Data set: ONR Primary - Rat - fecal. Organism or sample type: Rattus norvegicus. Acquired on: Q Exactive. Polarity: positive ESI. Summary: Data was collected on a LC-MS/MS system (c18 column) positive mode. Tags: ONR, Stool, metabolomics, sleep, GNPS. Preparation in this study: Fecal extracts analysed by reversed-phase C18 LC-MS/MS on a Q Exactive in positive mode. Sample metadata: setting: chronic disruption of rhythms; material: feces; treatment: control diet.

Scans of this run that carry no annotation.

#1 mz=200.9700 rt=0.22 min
mz: 200.9728,191.9895,190.9886,172.9780,163.9945,162.9938,153.0094,144.9832,134.9988,120.9807,116.9882,102.9702,84.9598
rel_int: 0.226,0.104,1.000,0.119,0.023,0.242,0.106,0.028,0.236,0.020,0.039,0.053,0.337

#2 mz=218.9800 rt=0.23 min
mz: 218.9836,208.9635,201.9738,200.9729,191.9895,190.9886,190.9526,182.9616,172.9780,162.9938,134.9989,116.9883,102.9702,84.9598
rel_int: 1.000,0.011,0.024,0.176,0.023,0.186,0.012,0.010,0.034,0.030,0.026,0.010,0.013,0.150

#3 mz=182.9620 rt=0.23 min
mz: 172.9782,163.9948,162.9938,160.1161,154.0106,153.0094,144.9834,141.0509,136.0003,134.9988,123.0916,117.9906,116.9880,113.9637
rel_int: 0.171,0.120,1.000,0.111,0.062,0.514,0.098,0.057,0.204,0.906,0.226,0.106,0.132,0.124

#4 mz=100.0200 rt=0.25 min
mz: 95.0189,83.0144,82.0138,78.0093,77.0085,72.0810,59.9990,58.9982,58.9538,56.9652,56.0499,55.0547
rel_int: 0.081,0.048,1.000,0.028,0.473,0.024,0.036,0.645,0.294,0.092,0.088,0.034

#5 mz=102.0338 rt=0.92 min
mz: 97.0076,84.9598,74.0606,71.9521,56.9653
rel_int: 0.092,1.000,0.043,0.132,0.198

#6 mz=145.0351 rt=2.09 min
mz: 126.9559,122.0193,121.9662,120.9806,117.0700,104.0088,103.9557,102.9702,97.0076,85.9633,84.9598,72.0812,62.9295,56.9653
rel_int: 0.030,1.000,0.393,0.038,0.026,0.024,0.037,0.155,0.076,0.025,0.793,0.085,0.034,0.022

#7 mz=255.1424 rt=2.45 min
mz: 255.1425,232.9274,204.9334,198.2045,195.1104,193.0865,176.9380,146.9901,84.9600,83.0217
rel_int: 1.000,0.155,0.066,0.034,0.254,0.035,0.042,0.034,0.125,0.077

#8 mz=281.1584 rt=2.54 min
mz: 281.1589,170.1139,147.9900,143.0949,123.0923,111.0375,92.0299,90.1207,82.9454
rel_int: 1.000,0.075,0.073,0.066,0.105,0.064,0.054,0.055,0.102

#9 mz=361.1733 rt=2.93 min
mz: 361.1695,319.3875,233.1261,148.0730,118.9448,86.9997
rel_int: 1.000,0.036,0.066,0.294,0.035,0.039

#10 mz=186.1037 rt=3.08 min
mz: 186.1038,168.1375,126.0911,96.0451,94.8571,88.0216,84.9599
rel_int: 1.000,0.039,0.035,0.028,0.027,0.233,0.230

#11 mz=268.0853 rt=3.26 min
mz: 263.0800,246.0717,245.0697,227.0591,209.0481,207.1012,189.0442
rel_int: 0.340,0.031,1.000,0.567,0.053,0.112,0.033

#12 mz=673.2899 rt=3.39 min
mz: 673.2861,469.2566,345.1760,344.1731,343.1655,325.1553,285.1599,83.0856
rel_int: 0.063,0.039,0.111,1.000,0.362,0.036,0.055,0.022

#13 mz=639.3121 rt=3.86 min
mz: 639.3150,515.2342,514.2300,470.2377,390.1489,389.1454,346.1584,345.1552,337.1505,225.0705,224.0662,212.0660
rel_int: 0.059,0.066,0.423,0.213,0.030,0.479,0.073,1.000,0.033,0.031,0.747,0.582

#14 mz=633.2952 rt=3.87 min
mz: 633.2994,580.7149,509.2172,508.2130,401.1386,384.1315,383.1281,341.1163,296.1955,254.0701,224.0608,173.8481,102.0597,80.0042
rel_int: 0.112,0.031,0.040,0.299,0.373,0.112,1.000,0.041,0.030,0.041,0.059,0.031,0.025,0.024

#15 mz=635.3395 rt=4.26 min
mz: 332.1662,331.1628,327.1684,206.0791,204.0636,202.0840,148.0732
rel_int: 0.085,1.000,0.088,0.210,0.130,0.330,0.150

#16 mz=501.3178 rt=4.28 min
mz: 501.3233,430.3057,429.3029,412.2928,411.2898,365.2825,345.1445,208.1367,159.1190,145.1014,108.9680,54.0106
rel_int: 1.000,0.037,0.063,0.150,0.177,0.049,0.114,0.032,0.030,0.034,0.027,0.023

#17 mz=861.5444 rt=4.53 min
mz: 809.7029,681.1243,454.2618,453.2586,435.3312,431.2782,328.9964,315.7138,308.7705,193.9019,107.9262,94.8676,76.9924
rel_int: 0.028,0.032,0.115,1.000,0.027,0.144,0.029,0.032,0.027,0.029,0.026,0.023,0.022

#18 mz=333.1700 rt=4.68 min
mz: 333.1683,316.1982,315.1956,287.1989,269.1913,251.1803,199.1491,147.1174,147.0806,109.1017,107.0860,105.0704,95.0859,93.0705
rel_int: 0.992,0.106,1.000,0.141,0.099,0.030,0.028,0.037,0.739,0.085,0.028,0.024,0.028,0.030

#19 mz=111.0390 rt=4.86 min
mz: 98.0074,97.0095,96.0092,89.0018,88.0043,87.0042,79.0182,70.9581,70.9421,69.0702,56.9653,55.9349,55.0547
rel_int: 0.038,0.216,0.105,0.099,0.417,1.000,0.055,0.051,0.169,0.032,0.052,0.024,0.039

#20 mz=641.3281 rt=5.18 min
mz: 641.3290,349.1511,338.1531,337.1500,315.1676,225.0695,224.0662,212.0659
rel_int: 0.022,0.086,0.043,0.577,0.169,0.059,1.000,0.368

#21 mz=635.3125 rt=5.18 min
mz: 510.2274,456.2165,385.1453,367.1550,361.1431,350.1469,349.1440,343.1409,331.1372,254.0705,242.0702,224.0594,180.1019,164.0476
rel_int: 0.114,0.080,0.073,0.241,0.031,0.060,1.000,0.070,0.140,0.041,0.044,0.203,0.042,0.023

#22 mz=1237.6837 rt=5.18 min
mz: 1132.3517,739.5981,641.3287,619.3512,349.1503,337.1504,327.1683,316.1697,315.1676,225.0691,224.0662,212.0659,202.0841,148.0734
rel_int: 0.022,0.020,0.080,0.072,0.086,0.600,0.130,0.030,0.892,0.044,1.000,0.161,0.658,0.165

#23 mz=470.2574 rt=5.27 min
mz: 448.2468,447.2419,430.2345,429.2313,416.3250,171.1384,147.1168,80.9481
rel_int: 0.119,1.000,0.029,0.295,0.032,0.031,0.020,0.032

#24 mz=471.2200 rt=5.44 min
mz: 466.2563,465.2541,448.2447,447.2406,436.2497,435.2485,430.2384,429.2322,413.2649,184.9610,149.0959,109.1012,107.0862,80.9480
rel_int: 0.075,0.214,0.074,0.290,0.058,1.000,0.050,0.131,0.079,0.040,0.045,0.059,0.045,0.639

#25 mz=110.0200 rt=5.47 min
mz: 97.0095,96.0094,88.0043,87.0041,81.0701,77.9989,72.9375,67.0546
rel_int: 0.073,0.088,0.094,1.000,0.036,0.117,0.036,0.122

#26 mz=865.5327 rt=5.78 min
mz: 474.2425,473.3239,473.2403,437.2646,82.9451,80.9481
rel_int: 0.062,0.072,0.259,0.140,0.096,1.000

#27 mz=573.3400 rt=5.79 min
mz: 573.3398,437.2636,327.1678,316.1704,315.1676,281.1623,269.1624,203.0865,202.0838,184.0733,148.0733,146.0578
rel_int: 0.072,0.029,0.276,0.038,0.541,0.044,0.025,0.029,1.000,0.032,0.220,0.185

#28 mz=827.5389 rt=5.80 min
mz: 776.0025,648.6378,437.2582,436.2511,435.2474,169.1343,99.0026,96.0656
rel_int: 0.067,0.071,0.231,0.571,1.000,0.060,0.056,0.050

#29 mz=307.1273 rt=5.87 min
mz: 307.1276,159.0395,120.1597,115.1359,93.0699,90.9765,75.9576
rel_int: 1.000,0.665,0.060,0.057,0.055,0.247,0.052

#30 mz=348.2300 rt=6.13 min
mz: 348.2292,266.8912,205.1224,166.0950,165.0913,164.0833,120.1588,50.0138
rel_int: 0.451,0.037,0.063,0.040,1.000,0.371,0.031,0.029

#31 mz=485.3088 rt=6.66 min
mz: 340.8430,294.0075,210.1387
rel_int: 0.842,0.987,1.000

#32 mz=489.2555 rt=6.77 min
mz: 422.2685,421.2690,410.9755,152.0734,94.0532,90.9766,75.9531
rel_int: 0.063,1.000,0.071,0.075,0.050,0.287,0.044

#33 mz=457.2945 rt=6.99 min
mz: 280.0550,216.2526,137.9562,124.0293,121.1016,116.0398,115.0366,80.9946,63.9730
rel_int: 0.101,0.100,0.095,0.090,0.112,0.142,1.000,0.134,0.100

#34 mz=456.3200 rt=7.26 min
mz: 456.3200,355.2607,321.2747,264.0395,252.8758,236.7635,234.1063,184.8895,167.8860,102.0852,101.1081
rel_int: 1.000,0.058,0.292,0.040,0.057,0.041,0.040,0.207,0.049,0.036,0.038

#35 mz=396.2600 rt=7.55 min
mz: 396.2637,284.9965,271.3358,247.2030,172.0500,74.9440,53.9840
rel_int: 1.000,0.063,0.065,0.421,0.099,0.064,0.045

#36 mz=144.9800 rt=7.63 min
mz: 144.9821,121.9661,103.9556,62.9295
rel_int: 0.052,1.000,0.116,0.182

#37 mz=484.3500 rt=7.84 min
mz: 484.3505,448.2067,365.1105,322.2831,321.2769,282.0845,260.7211,190.9675,73.0446,64.9780
rel_int: 1.000,0.037,0.034,0.044,0.501,0.034,0.039,0.039,0.029,0.047

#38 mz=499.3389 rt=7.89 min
mz: 499.3382,407.8099,263.2549,249.2452,237.2410,226.9515,224.0991,160.9535,158.9639,90.9767
rel_int: 1.000,0.047,0.052,0.043,0.039,0.144,0.043,0.036,0.188,0.302

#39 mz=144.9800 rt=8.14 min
mz: 144.9821,121.9661,103.9555,62.9295
rel_int: 0.052,1.000,0.122,0.199

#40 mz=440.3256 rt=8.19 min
mz: 440.3258,436.8289,335.8271,305.2812,261.8842,199.0724,158.9636,158.0340,135.9697,90.9767,63.0539
rel_int: 1.000,0.017,0.019,0.105,0.020,0.018,0.017,0.219,0.018,0.041,0.014

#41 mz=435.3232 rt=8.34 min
mz: 435.3224,357.1408,356.7421,316.0620,304.3668,90.9767,80.9481,58.0591
rel_int: 1.000,0.071,0.062,0.067,0.062,0.148,0.073,0.059

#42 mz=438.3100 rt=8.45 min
mz: 438.3109,397.2424,303.9880,303.2642,289.2495,116.1066,66.8837,55.8992
rel_int: 1.000,0.075,0.076,0.112,0.291,0.066,0.058,0.052

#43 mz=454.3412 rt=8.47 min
mz: 454.3414,305.2811,213.0878,182.8954,172.0493,68.9112,64.0069,58.9316,50.9122
rel_int: 1.000,0.109,0.027,0.017,0.152,0.013,0.011,0.011,0.013

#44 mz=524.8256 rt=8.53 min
mz: 320.8653,252.8763,184.8887,176.2133,85.0956,67.9508
rel_int: 0.292,0.445,1.000,0.052,0.049,0.048

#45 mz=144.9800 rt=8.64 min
mz: 144.9822,121.9662,103.9555,62.9295
rel_int: 0.058,1.000,0.114,0.187

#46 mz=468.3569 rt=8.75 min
mz: 468.3575,346.3264,335.1816,305.2823,296.7455,223.1624,186.0651,184.8887,171.0886,96.9496
rel_int: 1.000,0.011,0.012,0.089,0.013,0.011,0.166,0.042,0.011,0.010

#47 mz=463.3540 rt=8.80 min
mz: 463.3544,431.3423,210.3061,90.9767,89.3378,73.7051
rel_int: 1.000,0.072,0.067,0.104,0.058,0.055

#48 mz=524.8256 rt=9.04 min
mz: 373.6517,320.8648,288.7101,252.8760,184.8891
rel_int: 0.046,0.286,0.041,0.583,1.000

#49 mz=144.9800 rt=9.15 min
mz: 144.9822,121.9661,103.9556,62.9295
rel_int: 0.059,1.000,0.114,0.185

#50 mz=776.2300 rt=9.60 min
mz: 429.0901,371.1024,359.0282,356.0708,355.0702,299.0612,285.0094,268.9783,225.0430,223.0636,167.0557,149.0449,91.0574,73.0471
rel_int: 0.138,0.203,0.353,0.106,0.768,0.717,0.531,0.111,0.256,0.313,0.357,0.135,1.000,0.528

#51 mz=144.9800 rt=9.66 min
mz: 144.9823,121.9662,103.9556,62.9295
rel_int: 0.061,1.000,0.108,0.172

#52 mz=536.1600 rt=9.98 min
mz: 415.0371,359.0283,344.9762,300.0620,299.0614,283.0309,281.0508,239.0951,225.0428,223.0639,167.0555,149.0450,91.0574,73.0471
rel_int: 0.083,0.070,0.112,0.117,1.000,0.047,0.114,0.084,0.056,0.045,0.396,0.210,0.204,0.129

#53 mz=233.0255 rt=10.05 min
mz: 147.0139,105.0035,104.0082,87.9771,59.0702
rel_int: 0.143,0.094,1.000,0.528,0.051

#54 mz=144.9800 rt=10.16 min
mz: 144.9821,121.9661,103.9556,62.9294
rel_int: 0.054,1.000,0.126,0.203

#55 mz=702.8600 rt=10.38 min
mz: 577.1085,362.9270,226.9513,218.8765,175.1762,158.9642,139.1038,91.9114,90.9766,59.0497
rel_int: 0.054,0.111,1.000,0.051,0.046,0.729,0.046,0.070,0.676,0.051

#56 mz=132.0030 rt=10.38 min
mz: 121.9663,117.9596,115.9643,98.0077,97.0096,91.0545,90.9767,89.0019,88.0043,78.9991,62.9295
rel_int: 0.065,0.093,0.226,0.286,0.431,0.052,0.865,0.471,1.000,0.060,0.050

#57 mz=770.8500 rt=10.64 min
mz: 561.7332,226.9517,161.8853,158.9639,97.8583,90.9766,85.0269
rel_int: 0.079,1.000,0.069,0.560,0.072,0.455,0.070

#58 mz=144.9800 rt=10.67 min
mz: 144.9821,121.9661,103.9555,62.9295
rel_int: 0.057,1.000,0.114,0.178

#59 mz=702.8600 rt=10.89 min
mz: 538.0513,501.5864,362.9244,337.3365,226.9519,158.9639,90.9767
rel_int: 0.067,0.064,0.088,0.067,1.000,0.588,0.590

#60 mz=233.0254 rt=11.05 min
mz: 217.5398,206.6945,147.0140,144.7927,134.4618,128.3333,104.0082,87.9769,85.7151,81.3792,79.4506,64.7956,60.8085,58.8811
rel_int: 0.063,0.063,0.315,0.061,0.054,0.061,1.000,0.544,0.072,0.057,0.050,0.058,0.053,0.051

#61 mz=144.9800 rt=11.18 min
mz: 144.9822,121.9661,103.9556,62.9295
rel_int: 0.063,1.000,0.127,0.198

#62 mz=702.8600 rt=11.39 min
mz: 693.9587,667.0600,362.9263,226.9516,158.9643,97.0792,90.9766,53.0443
rel_int: 0.058,0.057,0.062,1.000,0.656,0.041,0.443,0.036

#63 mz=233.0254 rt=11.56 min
mz: 174.1280,147.0140,105.0038,104.0082,91.9932,87.9770,86.9110,83.0806
rel_int: 0.056,0.253,0.080,1.000,0.050,0.507,0.050,0.056

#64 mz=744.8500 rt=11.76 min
mz: 404.9145,336.9268,226.9520,200.9522,158.9645,90.9768,64.9778
rel_int: 0.044,0.170,0.056,1.000,0.048,0.056,0.536

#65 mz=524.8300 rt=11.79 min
mz: 388.8508,321.8627,320.8638,253.8771,252.8763,185.8895,184.8889
rel_int: 0.022,0.021,0.406,0.054,0.696,0.031,1.000

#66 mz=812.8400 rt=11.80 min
mz: 404.9134,336.9270,226.9518,200.9522,158.9643,90.9768,64.9778
rel_int: 0.057,0.228,0.083,1.000,0.091,0.103,0.494

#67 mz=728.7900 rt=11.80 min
mz: 690.7220,656.5815,630.1063,456.8420,388.8527,320.8639,266.2295,260.7777,253.8772,252.8763,193.9754,184.8887,168.0752,90.9770
rel_int: 0.074,0.063,0.065,0.095,0.328,0.750,0.059,0.059,0.086,1.000,0.060,0.821,0.060,0.083

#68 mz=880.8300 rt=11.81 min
mz: 685.6104,679.7604,630.4677,404.9138,336.9270,266.7831,226.9540,200.9523,158.9643,147.0816,90.9767,64.9777
rel_int: 0.049,0.049,0.047,0.060,0.257,0.049,0.058,1.000,0.075,0.044,0.072,0.542

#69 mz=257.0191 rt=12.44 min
mz: 257.0203,245.0161,238.8760,228.8910,191.2193,189.0322,173.9172,161.0377,154.1031,111.0893,106.1308,85.0150,84.9599
rel_int: 0.064,0.070,0.110,0.082,0.083,0.271,0.066,0.095,0.059,1.000,0.063,0.067,0.073
